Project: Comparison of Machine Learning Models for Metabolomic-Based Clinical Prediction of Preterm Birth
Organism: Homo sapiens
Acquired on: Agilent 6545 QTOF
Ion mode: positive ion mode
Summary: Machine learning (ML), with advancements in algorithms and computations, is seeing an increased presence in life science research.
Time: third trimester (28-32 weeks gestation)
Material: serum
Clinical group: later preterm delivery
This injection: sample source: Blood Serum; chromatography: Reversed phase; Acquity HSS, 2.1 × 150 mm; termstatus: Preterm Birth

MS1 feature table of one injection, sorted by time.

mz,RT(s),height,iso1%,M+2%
427.753,263,5.1e2,48,-
90.976,263,4.5e2,-,-
497.272,263,1.9e3,29,-
240.095,263,1.6e3,-,-
253.104,263,1.4e3,-,-
303.141,263,1.4e3,-,-
166.122,263,4.8e2,-,-
246.022,263,4.6e2,-,-
90.008,263,4.5e2,-,-
161.057,264,5.3e2,-,-
446.726,264,3.9e2,-,-
377.176,264,4.9e2,-,-
235.070,264,6.5e2,-,-
239.089,265,1.3e3,-,-
112.028,265,3.9e2,-,-
528.791,265,3.4e2,-,-
294.691,265,4.3e2,-,-
109.101,265,6.1e2,-,-
106.004,265,3.6e2,-,-
739.329,266,9.4e2,61,-
169.120,266,8.8e2,-,-
313.663,266,3.9e2,-,-
223.094,266,1.7e3,-,-
497.774,266,9.4e2,-,-
225.073,266,8.1e2,-,-
506.779,266,6.3e2,-,-
69.070,266,6.0e2,-,-
528.290,266,5.4e2,-,-
420.733,266,4.8e2,-,-
231.090,266,4.6e2,-,-
609.789,266,4.0e2,-,-
303.167,266,6.7e2,-,-
892.511,266,4.7e2,-,-
192.099,267,5.6e2,-,-
486.281,267,6.0e2,-,-
663.381,267,5.3e2,-,-
283.114,267,4.6e2,-,-
448.745,267,3.8e2,-,-
258.131,267,9.3e2,-,-
248.126,267,7.9e2,-,-
583.824,267,5.2e2,73,-
505.273,267,4.5e2,-,-
475.792,268,6.0e2,-,-
343.216,268,3.5e2,-,-
257.099,268,6.9e2,-,-
709.410,268,6.0e2,-,-
512.287,268,3.8e2,-,-
476.301,268,5.5e2,-,-
285.130,268,5.5e2,-,-
269.135,268,3.6e2,-,-
973.563,269,5.4e2,-,-
494.274,269,4.3e2,-,-
286.200,269,3.6e2,-,-
475.290,269,9.0e2,-,-
174.128,269,8.7e2,-,-
212.118,269,7.8e2,-,-
126.091,269,6.1e2,-,-
486.782,269,4.2e2,-,-
257.980,269,4.0e2,-,-
407.223,270,1.1e3,-,-
511.287,270,7.9e2,-,-
483.789,270,3.3e2,-,-
341.215,270,8.2e2,-,-
185.128,270,5.7e2,-,-
179.067,270,4.2e2,-,-
460.284,270,3.8e2,-,-
331.171,270,3.7e2,-,-
241.104,270,1.9e3,-,-
344.193,270,5.9e2,-,-
254.136,270,5.7e2,-,-
258.242,271,6.3e2,-,-
175.075,271,5.2e2,-,-
553.810,271,4.9e2,-,-
874.502,271,1.6e3,-,-
483.286,271,6.0e2,-,-
214.918,271,3.3e2,-,-
561.811,271,1.0e3,66,-
420.732,272,4.0e2,-,-
875.503,272,8.2e2,-,-
69.994,272,4.6e2,-,-
782.448,272,3.4e2,-,-
192.099,272,1.3e3,-,-
617.345,272,1.0e3,31,-
549.807,272,4.2e2,-,-
552.806,273,1.5e3,75,-
567.328,273,8.6e2,-,-
531.325,273,5.8e2,-,-
560.805,273,5.1e2,-,-
101.059,273,4.5e2,-,-
731.408,273,4.3e2,-,-
927.527,273,3.5e2,-,-
166.086,273,3.4e2,-,-
152.070,273,4.5e2,-,-
568.818,273,3.5e2,-,-
608.340,274,2.1e3,30,-
530.824,274,7.9e2,-,-
542.316,274,4.7e2,-,-
639.860,274,4.2e2,-,-
210.110,274,9.9e2,-,-
269.099,274,6.0e2,-,-
253.140,274,3.5e2,-,-
588.374,274,2.1e3,-,-
248.125,274,1.5e3,-,-
504.279,274,5.4e2,51,-
249.108,274,4.0e2,-,-
666.381,274,3.9e2,-,-
561.307,274,3.5e2,-,-
386.203,275,1.8e3,21,-
294.690,275,1.1e3,40,-
541.814,275,5.5e2,-,-
241.104,275,1.7e3,-,-
608.842,275,1.1e3,-,-
224.128,275,1.0e3,-,-
589.376,275,6.2e2,-,-
695.333,275,5.0e2,-,-
560.315,275,4.1e2,-,-
313.664,276,8.1e2,58,-
217.143,276,7.0e2,-,-
639.358,276,5.8e2,-,-
605.341,276,4.0e2,-,-
618.349,276,3.3e2,-,-
358.209,276,1.2e3,-,-
617.846,276,9.1e2,-,-
196.096,276,5.7e2,-,-
538.822,276,4.7e2,-,-
213.073,276,3.6e2,-,-
616.839,276,3.3e2,-,-
212.071,276,1.0e3,-,-
199.131,277,9.1e2,-,-
476.267,277,6.7e2,-,-
559.814,277,6.3e2,-,-
402.235,277,1.6e3,21,-
586.358,277,8.0e2,66,-
616.342,277,5.1e2,-,-
454.284,277,4.2e2,-,-
169.084,277,3.6e2,-,-
985.570,277,1.0e3,64,-
209.078,277,9.6e2,-,-
481.274,277,5.6e2,-,-
273.130,277,5.1e2,-,-
227.088,277,4.6e2,-,-
665.381,277,3.5e2,-,-
347.166,278,9.1e2,-,-
117.549,278,8.6e2,-,-
236.097,278,7.0e2,-,-
128.106,278,6.7e2,-,-
150.089,278,5.7e2,-,-
129.090,278,4.6e2,-,-
331.209,278,4.2e2,-,-
211.143,278,9.0e2,-,-
673.381,278,8.6e2,-,-
848.487,278,7.0e2,-,-
842.476,278,4.9e2,-,-
239.070,278,4.1e2,-,-
104.043,278,3.4e2,-,-
663.874,278,1.5e3,96,-
451.249,278,6.3e2,-,-
642.392,278,6.2e2,-,-
532.302,278,5.0e2,-,-
225.073,279,1.7e3,-,-
239.088,279,1.4e3,-,-
221.078,279,3.9e2,-,-
476.768,279,3.8e2,-,-
220.094,279,3.6e2,-,-
664.878,279,5.5e2,-,-
597.850,279,4.2e2,-,-
805.449,279,3.5e2,-,-
234.122,279,3.5e2,-,-
750.426,279,6.7e2,68,-
641.891,279,6.0e2,-,-
615.848,279,4.5e2,-,-
695.394,280,5.0e2,-,-
160.957,280,3.8e2,-,-
673.882,280,3.6e2,-,-
689.397,280,3.3e2,-,-
469.277,280,7.2e2,-,-
622.355,280,7.2e2,-,-
671.383,280,5.3e2,-,-
212.098,280,3.8e2,-,-
531.801,280,7.0e2,-,-
385.242,280,6.0e2,-,-
205.044,280,6.0e2,-,-
465.283,280,3.7e2,-,-
527.315,280,3.4e2,-,-
609.308,280,3.4e2,-,-
183.063,281,2.0e3,-,-
672.879,281,1.1e3,-,-
243.113,281,5.4e2,-,-
720.412,281,8.5e2,-,-
265.104,281,6.4e2,-,-
233.114,281,6.3e2,-,-
660.873,281,4.1e2,83,-
652.882,281,4.2e2,-,-
697.424,282,5.0e2,-,-
716.407,282,4.2e2,-,-
400.219,282,4.1e2,-,-
91.007,282,3.6e2,-,-
375.197,282,3.3e2,-,-
719.408,282,1.9e3,65,-
625.373,282,1.4e3,-,-
728.413,282,1.2e3,75,-
286.237,282,1.2e3,-,-
350.224,282,1.2e3,44,-
261.156,282,9.2e2,-,-
427.740,282,6.9e2,-,-
959.556,282,6.1e2,-,-
670.881,282,6.0e2,-,-
623.354,282,4.3e2,-,-
679.389,282,3.6e2,-,-
285.005,282,3.4e2,-,-
699.440,282,7.3e2,36,-
671.876,282,5.5e2,79,-
694.892,282,5.4e2,-,-
143.035,282,5.2e2,-,-
679.886,282,4.9e2,-,-
131.002,282,4.5e2,-,-
291.080,282,4.5e2,-,-
806.402,282,3.7e2,-,-
546.806,282,3.4e2,-,-
229.107,283,1.7e3,-,-
217.143,283,1.3e3,-,-
472.239,283,6.7e2,-,-
283.150,283,6.0e2,-,-
189.050,283,5.0e2,-,-
849.488,283,4.7e2,-,-
777.448,283,4.3e2,-,-
112.534,283,4.1e2,-,-
137.054,283,3.8e2,-,-
888.515,283,3.8e2,-,-
211.058,283,3.4e2,-,-
593.361,283,3.4e2,-,-
279.120,283,3.3e2,-,-
267.120,283,2.0e3,13,-
163.549,283,9.4e2,-,-
782.945,283,5.7e2,-,-
724.429,283,4.4e2,-,-
624.854,283,3.6e2,-,-
169.085,283,3.6e2,-,-
953.543,283,3.3e2,-,-
806.461,283,6.3e2,54,-
369.198,283,5.2e2,-,-
697.926,283,4.1e2,-,-
720.915,283,3.6e2,-,-
960.554,283,3.6e2,-,-
783.947,284,1.1e3,48,-
471.737,284,8.8e2,-,-
615.347,284,6.3e2,-,-
120.081,284,5.5e2,-,-
238.180,284,1.5e3,-,-
727.411,284,6.5e2,57,-
587.836,284,5.1e2,58,-
752.958,284,4.3e2,81,-
211.130,284,4.3e2,-,-
771.937,284,3.5e2,90,-
916.517,284,3.3e2,-,-
775.444,284,1.4e3,56,-
219.099,284,9.7e2,-,-
428.243,284,4.4e2,-,-
987.569,284,3.3e2,-,-
783.445,285,5.0e2,-,-
452.736,285,3.3e2,-,-
784.449,285,9.7e2,-,-
587.336,285,7.9e2,37,-
726.416,285,6.8e2,-,-
416.749,285,5.7e2,-,-
216.100,285,5.1e2,-,-
626.373,285,3.8e2,-,-
168.138,285,1.3e3,-,-
279.097,285,6.7e2,-,-
680.390,285,4.5e2,-,-
301.162,285,4.2e2,-,-
642.869,286,7.7e2,69,-
805.961,286,5.3e2,-,-
840.484,286,5.2e2,-,-
734.421,286,4.7e2,-,-
592.345,286,8.3e2,43,-
414.235,286,7.0e2,-,-
406.260,286,6.7e2,-,-
774.942,286,1.3e3,-,-
830.978,286,1.1e3,-,-
218.115,286,6.4e2,-,-
329.156,286,5.4e2,-,-
726.918,286,5.2e2,-,-
763.949,286,3.3e2,-,-
839.481,287,1.2e3,-,-
251.125,287,1.0e3,-,-
861.494,287,6.4e2,73,-
283.114,287,4.8e2,-,-
894.515,287,4.7e2,-,-
253.140,287,4.5e2,-,-
239.088,287,8.3e2,-,-
251.175,287,6.4e2,-,-
917.527,287,5.7e2,-,-
896.018,287,4.7e2,69,-
824.472,287,3.3e2,-,-
126.091,287,1.0e3,-,-
405.759,287,1.0e3,-,-
887.013,287,7.4e2,-,-
838.481,287,6.0e2,-,-
776.449,287,4.6e2,-,-
830.477,288,1.5e3,61,-
839.982,288,9.0e2,-,-
735.921,288,4.4e2,-,-
713.413,288,4.1e2,-,-
789.463,288,8.1e2,-,-
179.068,288,4.8e2,-,-
211.143,288,8.8e2,-,-
666.270,288,4.8e2,-,-
838.978,288,4.4e2,-,-
831.981,288,4.2e2,-,-
849.473,288,3.8e2,-,-
120.044,288,3.7e2,-,-
687.417,288,3.5e2,-,-
781.950,289,5.2e2,117,-
161.057,289,5.0e2,-,-
845.490,289,4.6e2,60,-
655.279,289,4.4e2,67,-
638.383,289,4.3e2,-,-
973.062,289,4.1e2,-,-
895.015,289,1.0e3,93,-
391.192,289,7.9e2,-,-
837.484,289,6.1e2,-,-
733.423,289,6.0e2,-,-
576.350,289,4.5e2,-,-
790.456,289,4.5e2,113,-
901.522,289,4.4e2,-,-
818.470,289,3.5e2,-,-
165.089,289,2.0e3,-,-
580.345,289,8.7e2,-,-
86.517,289,4.2e2,-,-
663.386,289,3.7e2,-,-
565.224,289,3.6e2,-,-
272.185,290,1.6e3,-,-
446.294,290,1.3e3,-,-
886.010,290,9.3e2,136,-
942.547,290,7.5e2,-,-
249.109,290,5.1e2,-,-
791.457,290,5.0e2,-,-
429.267,290,3.8e2,-,-
700.411,290,3.4e2,-,-
318.164,290,9.6e2,37,-
754.439,290,6.4e2,-,-
576.690,290,3.9e2,-,-
242.210,290,3.7e2,-,-
613.339,290,9.1e2,41,-
698.404,290,7.4e2,78,-
837.985,290,5.6e2,-,-
123.081,291,8.6e2,-,-
201.112,291,7.2e2,-,-
224.126,291,7.1e2,-,-
180.045,291,5.6e2,-,-
894.015,291,5.3e2,-,-
151.075,291,4.9e2,-,-
297.180,291,4.6e2,-,-
846.989,291,4.3e2,-,-
140.547,291,3.9e2,-,-
543.313,291,3.7e2,-,-
950.548,291,9.1e2,91,-
972.561,291,5.4e2,-,-
691.413,291,5.3e2,-,-
527.817,291,5.3e2,82,-
887.515,291,5.1e2,-,-
455.262,291,4.5e2,-,-
950.047,291,4.2e2,-,-
194.115,291,2.0e3,-,-
788.465,291,1.2e3,-,-
422.242,291,4.1e2,-,-
692.412,291,3.9e2,-,-
753.937,291,7.0e2,-,-
545.816,291,4.5e2,-,-
917.027,291,4.3e2,-,-
95.086,291,3.9e2,-,-
160.957,291,3.3e2,-,-
957.572,292,1.9e3,50,-
207.099,292,7.5e2,-,-
583.351,292,5.1e2,48,-
902.020,292,4.7e2,111,-
943.049,292,3.5e2,-,-
225.109,292,1.7e3,-,-
461.292,292,8.5e2,70,-
997.078,292,6.3e2,144,-
949.053,292,4.9e2,128,-
480.266,292,3.7e2,-,-
483.275,292,1.3e3,49,-
229.104,292,1.2e3,-,-
941.544,292,1.1e3,85,-
472.283,292,7.6e2,51,-
572.360,292,6.4e2,-,-
998.582,292,5.0e2,-,-
704.417,292,4.2e2,-,-
737.437,292,4.1e2,-,-
896.516,292,3.9e2,-,-
124.533,292,3.8e2,-,-
372.224,293,8.8e2,-,-
317.156,293,7.2e2,-,-
893.018,293,4.7e2,127,-
613.712,293,3.3e2,-,-
352.164,293,1.0e3,-,-
525.302,293,7.2e2,-,-
844.491,293,4.4e2,-,-
